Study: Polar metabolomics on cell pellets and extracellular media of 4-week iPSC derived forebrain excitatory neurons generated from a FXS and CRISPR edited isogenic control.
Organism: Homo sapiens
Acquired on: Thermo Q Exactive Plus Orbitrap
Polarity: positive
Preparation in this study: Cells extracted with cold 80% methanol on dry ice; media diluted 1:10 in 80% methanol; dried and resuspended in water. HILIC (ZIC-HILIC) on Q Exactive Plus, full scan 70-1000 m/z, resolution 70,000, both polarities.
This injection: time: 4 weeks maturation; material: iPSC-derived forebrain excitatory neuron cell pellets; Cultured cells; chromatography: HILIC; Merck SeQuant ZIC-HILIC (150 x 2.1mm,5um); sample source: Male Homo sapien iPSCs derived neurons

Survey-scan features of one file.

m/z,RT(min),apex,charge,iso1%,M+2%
188.942,14.23,3.9e4,-,-,-
119.040,14.23,3.5e4,-,-,-
163.033,14.25,7.3e4,-,-,-
292.908,14.25,3.8e4,-,-,-
211.108,14.25,3.8e4,-,-,-
373.322,14.25,3.0e4,-,-,-
240.143,14.28,4.8e4,-,-,-
123.117,14.28,4.0e4,-,-,-
122.060,14.28,3.4e4,-,-,-
159.157,14.28,3.2e4,-,-,-
212.165,14.30,5.2e4,-,-,-
209.139,14.30,5.0e4,-,-,-
213.149,14.30,3.1e4,-,-,-
203.184,14.32,4.5e4,-,-,-
280.169,14.32,3.8e4,-,-,-
212.033,14.32,3.4e4,-,-,-
124.041,14.35,2.1e5,-,-,-
205.004,14.35,4.2e4,-,-,-
212.128,14.35,4.0e4,-,-,-
103.131,14.35,3.7e4,-,-,-
193.122,14.35,3.6e4,-,-,-
200.165,14.35,3.4e4,-,-,-
284.207,14.37,3.6e4,-,-,-
340.884,14.37,3.4e4,-,-,-
284.889,14.40,3.9e4,-,-,-
212.087,14.40,3.7e4,-,-,-
209.165,14.42,4.0e4,-,-,-
234.149,14.42,3.6e4,-,-,-
601.286,14.45,5.2e4,-,-,-
115.076,14.45,3.8e4,-,-,-
173.117,14.45,3.3e4,-,-,-
175.090,14.45,3.2e4,-,-,-
236.899,14.45,2.8e4,-,-,-
217.191,14.47,3.7e4,-,-,-
112.040,14.49,3.7e4,-,-,-
301.932,14.49,3.6e4,-,-,-
195.113,14.49,3.4e4,-,-,-
118.087,14.52,8.2e5,-,-,-
122.007,14.52,1.9e5,-,-,-
222.921,14.52,1.2e5,-,-,-
